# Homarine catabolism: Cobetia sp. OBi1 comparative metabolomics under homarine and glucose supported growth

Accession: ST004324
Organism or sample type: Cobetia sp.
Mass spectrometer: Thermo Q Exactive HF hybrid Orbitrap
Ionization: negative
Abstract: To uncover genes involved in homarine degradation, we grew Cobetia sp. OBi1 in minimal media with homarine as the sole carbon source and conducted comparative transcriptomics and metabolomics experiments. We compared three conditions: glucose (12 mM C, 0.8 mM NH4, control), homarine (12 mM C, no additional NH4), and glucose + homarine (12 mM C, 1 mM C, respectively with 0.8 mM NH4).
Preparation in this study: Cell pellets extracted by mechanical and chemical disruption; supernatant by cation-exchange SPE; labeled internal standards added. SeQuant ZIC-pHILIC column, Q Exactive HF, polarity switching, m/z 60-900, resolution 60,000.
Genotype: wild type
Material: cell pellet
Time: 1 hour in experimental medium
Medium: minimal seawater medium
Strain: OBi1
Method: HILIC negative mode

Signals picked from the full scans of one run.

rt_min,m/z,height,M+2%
13.86,86.024,2.5e5,-
13.86,236.884,2.2e5,-
13.88,283.265,2.9e5,-
13.91,121.043,2.8e5,-
13.91,101.023,2.1e5,-
13.91,157.012,1.6e5,-
13.96,61.009,1.8e5,-
13.98,73.028,1.9e5,-
13.98,215.010,1.3e5,-
14.01,337.907,2.1e5,-
14.01,61.027,1.3e5,-
14.03,136.939,1.4e5,-
14.03,198.927,1.3e5,-
14.05,105.935,1.9e5,-
14.06,147.067,1.5e5,-
14.06,108.019,1.4e5,-
14.08,122.035,2.6e5,-
14.08,107.043,2.4e5,-
14.08,157.051,2.1e5,-
14.08,93.008,1.9e5,-
14.08,148.112,8.4e4,-
14.10,107.024,1.9e5,-
14.10,133.051,1.8e5,-
14.10,144.056,1.5e5,-
14.10,138.984,1.3e5,-
14.10,161.046,6.7e4,-
14.10,232.883,6.7e4,-
14.12,87.044,2.1e5,-
14.12,157.011,1.2e5,-
14.12,402.011,8.5e4,-
14.12,112.014,7.1e4,-
14.12,283.639,7.0e4,-
14.13,210.059,2.8e5,-
14.13,61.998,1.8e5,-
14.13,146.024,1.3e5,-
14.13,65.997,1.3e5,-
14.15,134.894,1.8e5,-
14.15,76.987,1.2e5,-
14.15,93.020,8.9e4,-
14.15,68.024,7.5e4,-
14.15,152.917,7.0e4,-
14.15,110.043,6.8e4,-
14.15,127.050,5.7e4,-
14.15,283.629,5.4e4,-
14.15,171.019,4.4e4,-
14.17,63.961,4.7e4,-
14.19,259.840,1.8e5,-
14.19,138.066,1.3e5,-
14.19,175.062,1.2e5,-
14.19,185.083,5.2e4,-
14.19,123.008,5.1e4,-
14.21,81.045,2.2e5,-
14.21,288.987,1.2e5,-
14.21,282.953,1.2e5,-
14.21,371.539,1.0e5,-
14.21,175.937,4.7e4,-
14.21,178.062,4.6e4,-
14.21,684.972,3.9e4,-
14.22,76.003,8.4e4,-
14.22,133.059,5.5e4,-
14.22,176.933,4.9e4,-
14.24,264.943,1.9e5,-
14.24,409.001,1.8e5,-
14.24,252.915,1.5e5,-
14.24,112.985,1.0e5,-
14.24,293.998,8.8e4,-
14.24,112.014,7.1e4,-
14.24,205.035,6.2e4,-
14.24,112.039,5.9e4,-
14.24,212.989,5.7e4,-
14.24,492.880,4.8e4,-
14.24,116.071,4.3e4,-
14.24,120.031,4.0e4,-
14.24,248.080,3.1e4,-
14.26,270.926,2.9e5,-
14.26,78.958,1.9e5,-
14.26,372.971,1.4e5,-
14.26,166.974,1.2e5,-
14.26,336.859,1.1e5,-
14.26,228.051,1.1e5,-
14.26,528.951,6.7e4,-
14.26,189.088,6.4e4,-
14.26,212.877,5.4e4,-
14.26,284.268,4.7e4,-
14.26,140.976,4.4e4,-
14.28,61.002,2.1e5,-
14.28,184.985,1.7e5,-
14.28,456.808,3.3e4,-
14.29,249.970,4.1e4,-
14.29,358.841,3.6e4,-
14.31,238.891,8.5e4,-
14.31,120.937,3.4e4,-
14.31,94.994,3.0e4,-
14.33,88.039,6.3e4,-
14.33,180.942,3.0e4,-
14.35,267.072,1.2e5,-
14.35,136.891,1.0e5,-
14.35,147.029,7.5e4,-
14.35,133.013,4.8e4,-
14.35,135.894,3.2e4,-
14.36,183.067,4.0e4,-
14.36,61.004,3.1e4,-
14.38,216.918,4.6e4,-
14.38,149.008,4.1e4,-
14.38,174.078,3.0e4,-
14.40,139.050,5.6e4,-
14.40,260.874,3.4e4,-
14.40,200.057,3.1e4,-
14.40,274.897,3.0e4,-
14.42,61.001,2.7e5,-
14.42,122.035,1.8e5,-
14.42,158.934,1.1e5,-
14.42,195.051,8.6e4,-
14.42,352.959,4.4e4,-
14.42,160.062,3.6e4,-
14.42,165.041,3.5e4,-
14.42,117.091,3.1e4,-
14.44,132.029,6.3e4,-
14.44,190.073,6.1e4,-
14.44,276.973,4.8e4,-
14.44,224.906,4.6e4,-
14.44,156.056,3.8e4,-
14.44,154.061,3.3e4,-
14.45,179.057,3.3e4,-
14.47,126.991,8.9e4,-
14.47,113.023,6.8e4,-
14.49,237.124,8.0e4,-
14.49,61.027,4.5e4,-
14.49,155.946,3.7e4,-
14.51,122.035,2.4e5,-
14.51,95.975,5.8e4,-
14.51,158.046,4.0e4,-
14.51,191.057,3.5e4,-
14.51,95.060,3.5e4,-
14.51,151.062,3.3e4,-
14.51,135.019,3.0e4,-
14.53,173.009,1.4e5,-
14.53,189.040,7.0e4,-
14.53,129.018,5.3e4,-
14.53,311.169,2.9e4,-
14.55,272.884,2.5e5,-
14.55,290.968,4.5e4,-
14.55,236.912,3.2e4,-
14.55,107.037,3.2e4,-
14.56,290.894,3.1e4,-
14.58,125.899,7.8e4,-
14.58,63.961,2.9e4,-
14.60,96.976,2.8e5,-
14.60,122.035,2.0e5,-
14.60,66.009,1.7e5,-
14.60,76.003,8.8e4,-
14.60,94.004,4.7e4,-
14.60,200.094,3.7e4,-
14.60,126.030,2.9e4,-
14.64,61.001,2.4e5,-
14.64,61.004,3.8e4,-
14.69,61.017,6.2e4,-
14.71,267.072,2.3e5,-
14.71,141.066,2.0e5,-
14.71,136.891,1.9e5,-
14.71,135.894,6.0e4,-
14.71,132.867,5.8e4,-
14.73,175.024,1.0e5,-
14.73,159.893,8.1e4,-
14.73,235.953,7.1e4,-
14.73,442.018,6.7e4,-
14.73,164.895,5.3e4,-
14.75,238.870,1.3e5,-
14.75,162.893,1.3e5,-
14.75,237.871,1.3e5,-
14.75,234.872,1.2e5,-
14.75,242.873,8.4e4,-
14.75,156.894,7.5e4,-
14.75,236.870,7.3e4,-
14.75,158.892,4.5e4,-
14.77,240.871,1.8e5,-
14.77,160.892,8.5e4,-
14.77,239.871,8.1e4,-
14.77,209.009,7.2e4,-
14.77,161.893,5.3e4,-
14.77,318.848,3.8e4,-
14.79,304.061,6.2e4,-
14.79,139.975,3.1e4,-
14.82,212.016,5.0e4,-
14.82,728.229,4.5e4,-
14.82,315.849,3.4e4,-
14.84,141.066,1.8e5,-
14.86,212.131,6.3e4,-
14.86,61.027,4.6e4,-
14.88,404.132,4.6e4,-
14.88,316.848,3.9e4,-
14.90,214.081,1.7e5,-
14.90,142.040,3.6e4,-
14.90,158.046,3.4e4,-
14.90,159.030,3.3e4,-
14.90,191.057,3.3e4,-
14.90,158.072,3.3e4,-
14.91,80.916,2.1e5,-
14.91,78.918,1.5e5,-
14.91,156.996,6.3e4,-
14.91,93.019,5.2e4,-
14.93,192.023,3.0e4,-
14.95,61.998,9.1e4,-
14.95,227.114,4.1e4,-
14.97,208.934,7.6e4,-
14.97,139.014,3.0e4,-
15.00,61.004,3.3e4,-
15.04,194.927,2.5e5,-
15.04,195.811,2.5e5,-
15.04,76.003,7.4e4,-
15.04,94.004,4.6e4,-
15.05,122.035,2.2e5,-
15.05,76.987,1.1e5,-
15.05,157.011,9.7e4,-
15.05,193.073,4.2e4,-
15.05,151.062,4.1e4,-
15.05,137.046,3.4e4,-
15.05,174.078,3.1e4,-
15.07,93.019,3.9e4,-
15.09,172.062,7.0e4,-
15.09,164.046,6.7e4,-
15.09,146.054,3.9e4,-
15.09,158.046,3.5e4,-
15.11,212.131,5.6e4,-
15.16,273.002,3.2e4,-
15.18,136.891,2.6e5,-
15.18,216.909,1.4e5,-
15.18,90.009,1.3e5,-
15.18,135.894,1.2e5,-
15.18,149.046,1.0e5,-
15.20,160.051,6.6e4,-
15.27,114.935,2.1e5,-
15.27,118.951,3.6e4,-
15.27,320.896,3.0e4,-
15.30,96.976,2.8e5,-
15.32,194.927,2.6e5,-
15.32,216.909,1.2e5,-
15.45,143.915,5.8e4,-
15.45,601.009,3.6e4,-
15.45,153.030,3.0e4,-
15.46,579.028,2.6e5,-
15.46,230.151,2.4e5,-
15.46,289.010,8.1e4,-
15.46,93.019,6.0e4,-
15.46,196.903,5.8e4,-
15.46,350.861,4.7e4,-
15.46,68.024,3.8e4,-
15.48,117.928,2.6e5,-
15.48,523.168,7.6e4,-
15.48,61.027,4.5e4,-
15.48,61.008,3.9e4,-
15.48,165.041,3.1e4,-
15.48,196.928,2.9e4,-
15.50,66.009,2.4e5,-
15.50,98.966,2.4e5,-
15.50,76.987,2.2e5,-
15.50,108.019,1.9e5,-
15.50,125.035,1.6e5,-
15.50,76.003,1.6e5,-
15.50,65.997,1.5e5,-
15.50,111.019,1.5e5,-
15.50,138.066,1.4e5,-
15.50,147.067,1.4e5,-
15.50,69.008,1.3e5,-
15.50,67.029,1.2e5,-
15.50,149.046,1.2e5,-
15.50,84.019,1.1e5,-
15.50,96.056,8.3e4,-
15.50,94.004,7.9e4,-
15.50,152.046,7.8e4,-
15.50,108.056,7.3e4,-
15.50,134.071,6.6e4,-
15.50,137.046,5.8e4,-
15.50,161.082,5.8e4,-
15.50,166.061,5.4e4,-
15.50,225.089,5.3e4,-
15.50,210.078,5.2e4,-
15.50,174.946,5.1e4,-
15.50,107.037,4.9e4,-
15.50,151.062,4.6e4,-
15.50,146.054,4.4e4,-
15.50,200.094,4.1e4,-
15.50,204.089,4.1e4,-
15.50,119.035,3.8e4,-
15.50,141.030,3.7e4,-
15.50,167.057,3.7e4,-
15.50,127.014,3.5e4,-
15.50,93.028,3.4e4,-
15.50,115.050,3.2e4,-
15.50,154.061,3.0e4,-
15.51,116.024,9.2e4,-
15.51,88.987,8.0e4,-
15.51,227.118,5.0e4,-
15.51,191.093,4.5e4,-
15.51,120.030,3.8e4,-
15.51,94.040,3.7e4,-
15.51,211.074,3.0e4,-
15.53,140.985,4.6e4,-
15.55,61.017,6.2e4,-
15.55,156.056,5.4e4,-
15.55,147.030,4.2e4,-
15.55,61.027,4.0e4,-
15.55,203.093,3.9e4,-
15.55,176.082,3.3e4,-
15.55,115.029,3.1e4,-
15.57,112.998,2.6e5,-
15.57,195.906,1.5e5,-
15.57,169.098,3.9e4,-
15.58,227.121,4.3e4,-
15.62,273.883,6.4e4,-
15.62,97.958,3.6e4,-
15.62,274.881,3.6e4,-
15.62,139.014,3.0e4,-
15.64,146.071,9.7e4,-
15.64,118.926,8.3e4,-
15.64,201.078,6.8e4,-
15.64,200.057,4.1e4,-
15.64,93.019,3.9e4,-
15.64,118.932,2.9e4,-
15.65,99.925,1.1e5,-
15.65,162.078,3.6e4,-
15.67,185.010,4.2e4,-
15.74,96.976,2.8e5,-
15.74,125.899,7.9e4,-
15.74,224.102,7.6e4,-
15.76,198.954,7.7e4,-
15.76,61.002,6.6e4,-
15.76,154.086,3.3e4,-
15.78,98.966,1.5e5,-
15.78,203.123,5.5e4,-
15.78,264.094,3.3e4,-
15.80,192.911,6.3e4,-
15.80,220.936,3.0e4,-
15.82,212.016,3.9e4,-
15.85,120.056,2.0e5,-
15.85,61.027,3.9e4,-
15.85,155.946,3.4e4,-
15.89,214.081,1.8e5,-
15.89,290.894,4.0e4,-
15.90,178.903,3.1e4,-
15.92,122.035,2.4e5,-
15.92,117.018,1.1e5,-
15.92,156.996,3.2e4,-
15.96,169.051,3.1e4,-
15.96,159.030,3.1e4,-
16.06,125.899,7.4e4,-
16.06,164.046,7.2e4,-
16.06,212.015,3.6e4,-
16.06,137.054,3.0e4,-
16.10,209.009,1.5e5,-
16.10,290.894,3.0e4,-
16.12,165.019,9.2e4,-
16.12,93.018,3.9e4,-
16.12,320.896,3.6e4,-
16.15,61.001,2.3e5,-
16.17,258.921,6.6e4,-
16.17,121.059,3.0e4,-
16.19,61.008,3.2e4,-
16.21,90.970,2.0e5,-
16.21,276.932,5.2e4,-
16.22,336.899,6.7e4,-
16.22,61.036,6.1e4,-
16.22,227.125,4.1e4,-
16.24,122.035,2.7e5,-
16.24,229.084,3.6e4,-
16.24,154.061,3.6e4,-
16.26,134.894,1.1e5,-
16.31,98.966,1.4e5,-
16.33,80.011,1.3e5,-
16.35,202.073,8.3e4,-
16.35,212.877,5.5e4,-
16.35,211.277,5.2e4,-
16.35,120.031,4.6e4,-
16.37,210.059,2.0e5,-
16.37,111.019,1.2e5,-
16.37,93.019,1.1e5,-
16.37,61.998,1.0e5,-
16.37,82.960,8.1e4,-
16.37,68.024,7.2e4,-
16.37,212.132,6.7e4,-
16.37,128.009,4.3e4,-
16.37,139.014,3.3e4,-
16.38,108.019,2.1e5,-
16.38,76.987,1.8e5,-
16.38,65.997,1.5e5,-
16.38,76.003,1.3e5,-
16.38,69.008,1.2e5,-
16.38,140.046,1.0e5,-
16.38,151.062,5.1e4,-
16.38,158.046,4.6e4,-
16.38,159.030,4.3e4,-
16.38,205.073,4.3e4,-
16.38,170.027,4.0e4,-
16.38,123.008,3.8e4,-
16.38,117.045,3.4e4,-
16.38,180.077,3.4e4,-
16.38,135.019,3.3e4,-
16.38,79.029,3.1e4,-
16.38,167.057,3.1e4,-
16.38,148.062,3.1e4,-
